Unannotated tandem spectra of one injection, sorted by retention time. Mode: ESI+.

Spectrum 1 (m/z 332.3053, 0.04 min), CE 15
91.047/25;92.050/2;240.250/57;241.253/8;332.305/100

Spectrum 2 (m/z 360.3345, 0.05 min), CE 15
91.047/15;268.278/49;268.324/1;269.282/9;360.333/100

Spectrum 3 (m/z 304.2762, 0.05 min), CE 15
83.078/2;91.047/41;110.055/3;120.045/4;149.107/2;151.052/3;164.102/2;180.049/2;184.818/2;212.221/100;213.226/12;220.138/3;304.276/85

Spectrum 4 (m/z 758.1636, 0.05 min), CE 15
147.054/23;207.017/15;221.067/33;266.978/7;281.028/100;282.030/21;283.030/10;326.941/11;327.939/5;340.990/48;341.987/14;342.989/10;355.041/16;356.044/9;414.994/7;415.007/19;429.057/19;430.055/11;431.050/8;503.068/16;504.068/15;758.160/32

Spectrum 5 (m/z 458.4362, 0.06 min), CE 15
91.049/2;153.061/2;187.084/1;198.206/2;200.213/2;212.221/18;213.226/2;238.038/2;243.084/2;246.153/3;281.048/2;290.260/1;331.872/2;335.692/2;366.381/45;367.378/4;367.384/10;368.383/3;393.756/2;401.010/2;410.325/2;458.436/100

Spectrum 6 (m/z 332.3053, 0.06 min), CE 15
91.048/20;92.051/2;240.250/47;241.254/12;332.305/100

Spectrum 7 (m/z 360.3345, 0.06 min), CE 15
58.060/1;65.033/1;91.047/19;163.090/1;268.279/43;268.914/1;269.284/18;280.808/1;360.334/100

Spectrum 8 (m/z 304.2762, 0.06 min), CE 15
91.048/24;92.051/2;94.057/2;107.068/1;128.134/1;140.068/4;171.078/2;176.072/1;204.966/2;212.222/63;213.216/2;213.227/3;225.082/2;227.220/2;244.138/2;268.186/2;272.141/1;281.699/2;304.276/100

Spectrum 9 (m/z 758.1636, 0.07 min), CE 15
73.042/8;147.053/24;207.015/10;207.021/9;221.066/38;222.067/14;266.982/8;281.029/100;282.030/31;283.028/18;324.963/9;326.938/21;327.938/8;340.992/49;341.991/23;355.042/26;415.004/23;416.005/10;429.054/18;503.069/20;504.066/14;758.161/33

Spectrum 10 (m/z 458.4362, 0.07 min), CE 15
58.061/3;114.885/4;121.153/1;156.083/2;177.098/1;196.094/1;198.208/3;212.223/27;213.226/2;253.113/2;257.111/1;290.262/2;313.107/2;339.682/1;366.157/3;366.381/53;367.384/8;367.396/3;388.108/2;403.943/1;446.251/2;458.436/100

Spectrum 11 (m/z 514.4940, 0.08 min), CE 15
57.995/4;63.988/3;83.965/2;101.965/3;152.049/2;160.076/3;208.994/2;212.225/2;226.236/3;240.250/26;241.256/5;251.786/2;381.729/2;390.312/2;421.727/2;422.438/64;423.437/13;423.447/9;424.446/2;469.165/2;490.919/2;514.494/100

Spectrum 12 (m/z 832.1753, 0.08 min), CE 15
147.055/15;148.057/7;207.016/9;221.066/30;222.067/13;266.980/23;267.975/7;268.974/8;281.031/62;282.031/10;283.027/14;326.942/10;340.984/14;340.994/18;342.991/11;355.042/100;356.043/42;357.046/7;429.053/8;430.059/7;503.073/9;832.174/48

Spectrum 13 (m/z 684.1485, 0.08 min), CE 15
73.041/9;147.054/14;162.023/8;207.017/28;221.068/13;265.002/8;266.976/29;281.027/29;324.962/21;340.992/100;341.990/51;342.988/18;355.042/38;356.043/15;357.037/7;359.004/6;400.954/10;429.056/54;430.057/24;431.054/23;684.141/17;684.152/15

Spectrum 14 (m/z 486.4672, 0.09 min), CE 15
91.048/3;212.221/12;227.237/2;240.246/4;240.253/16;252.100/2;270.091/2;271.133/2;302.683/3;375.126/2;383.716/2;384.920/2;394.409/39;395.413/3;396.415/6;397.748/2;398.732/2;429.161/3;429.200/4;429.366/2;451.005/2;486.465/100

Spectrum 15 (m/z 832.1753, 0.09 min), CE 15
73.041/10;147.055/24;207.018/25;221.067/52;266.977/50;267.981/9;281.029/62;281.039/8;282.032/27;283.022/10;326.940/14;340.992/42;355.041/100;356.045/44;357.042/12;357.055/7;415.002/19;429.060/14;489.024/9;503.064/12;503.074/8;832.172/35

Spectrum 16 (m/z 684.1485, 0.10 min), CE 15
147.053/12;207.016/40;208.016/9;221.063/26;221.069/24;266.978/28;267.979/10;281.029/21;324.966/11;340.992/100;341.989/28;342.989/24;343.986/9;355.045/47;356.043/10;357.040/11;400.953/15;429.056/56;430.056/18;431.051/16;684.138/12;684.152/32

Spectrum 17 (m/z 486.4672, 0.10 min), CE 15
196.042/2;203.075/2;207.016/2;210.081/4;212.222/7;213.227/3;227.240/3;228.094/2;240.248/12;254.145/2;314.803/2;318.101/4;390.325/3;394.410/49;394.690/2;395.411/12;397.133/2;414.505/7;431.877/8;433.419/4;450.128/5;486.464/100

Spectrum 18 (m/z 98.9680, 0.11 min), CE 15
50.039/52;53.997/52;55.009/40;62.089/78;63.065/42;65.975/53;73.056/100;91.126/42;91.963/39

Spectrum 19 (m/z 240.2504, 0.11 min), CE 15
95.079/7;99.038/9;107.078/10;133.074/20;159.158/10;184.192/20;194.064/15;197.108/8;206.079/9;211.096/6;236.911/11;240.253/100

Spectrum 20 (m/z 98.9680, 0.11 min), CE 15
57.740/100

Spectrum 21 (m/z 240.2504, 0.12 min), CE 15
94.056/9;98.089/14;117.062/6;140.956/15;144.856/7;169.975/14;174.045/17;176.091/8;186.089/16;223.157/15;226.120/6;240.249/100

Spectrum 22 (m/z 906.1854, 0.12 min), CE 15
147.054/32;149.033/14;207.018/24;221.067/58;223.065/27;266.976/37;281.025/49;281.031/32;283.026/13;295.266/14;340.991/99;341.992/29;355.042/100;356.044/29;357.042/12;400.952/11;429.057/86;430.054/47;431.054/18;665.220/11;865.810/12;906.177/56

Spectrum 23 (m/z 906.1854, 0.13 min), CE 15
147.023/25;147.055/23;207.018/9;221.066/62;222.065/9;266.980/29;281.029/53;282.032/18;283.025/17;340.992/76;341.997/12;342.990/18;355.042/100;356.038/16;356.049/15;429.056/69;429.064/23;430.053/23;431.048/12;459.931/9;601.514/9;906.188/77

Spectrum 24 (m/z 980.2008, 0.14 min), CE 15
147.056/16;207.017/41;221.066/84;266.981/30;281.032/95;282.028/48;283.021/17;340.990/100;340.998/30;341.994/20;352.378/19;355.043/63;356.039/16;356.046/17;415.002/23;429.057/88;430.053/27;503.066/51;731.292/14;864.492/17;976.344/17;980.199/87

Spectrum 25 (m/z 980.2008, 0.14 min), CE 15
79.101/19;149.035/15;207.016/20;221.066/86;222.065/10;266.977/12;281.029/100;282.028/38;283.027/11;295.078/11;326.937/12;340.989/86;341.993/20;355.044/65;356.039/12;356.050/14;415.004/16;416.004/10;429.052/49;430.055/18;503.067/39;980.206/71

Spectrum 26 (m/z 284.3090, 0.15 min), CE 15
54.021/7;78.979/20;82.018/7;86.906/8;98.975/12;125.888/7;141.132/7;160.019/11;160.079/9;173.101/14;173.841/8;185.135/9;186.962/12;192.964/9;200.015/20;204.966/12;212.969/10;240.211/22;252.058/9;264.254/11;269.250/11;284.306/100

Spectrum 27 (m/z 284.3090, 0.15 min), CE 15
61.939/3;79.046/3;95.079/8;128.055/5;148.061/5;163.088/4;166.066/4;176.984/6;179.195/3;203.210/6;208.262/3;208.974/4;229.836/3;248.967/3;266.975/4;284.306/100;284.312/29

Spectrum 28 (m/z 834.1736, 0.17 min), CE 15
73.041/19;137.824/15;147.059/15;207.016/17;221.068/38;266.976/26;266.982/22;267.980/18;281.030/52;282.030/23;283.026/23;340.985/18;340.992/16;355.038/38;355.044/100;356.043/84;357.030/21;357.039/69;401.952/22;415.000/14;432.883/19;834.169/55

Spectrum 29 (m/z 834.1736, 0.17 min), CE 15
147.054/17;207.018/27;221.067/27;221.071/10;222.068/52;266.979/27;281.029/100;282.031/31;283.023/20;326.942/19;340.986/26;342.989/38;355.043/93;356.040/53;357.038/34;357.046/14;401.952/18;415.003/12;430.058/9;703.573/9;817.251/12;834.178/46

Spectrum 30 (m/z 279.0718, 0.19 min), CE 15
77.035/16;84.946/7;89.876/10;91.047/7;117.061/6;128.057/4;169.919/21;170.015/10;173.036/17;179.106/7;188.989/9;189.075/11;201.031/100;202.034/13;211.004/10;215.074/11;222.162/6;248.969/19;250.085/8;255.918/39;259.232/4;279.072/54

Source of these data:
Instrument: Waters SYNAPT G2-S
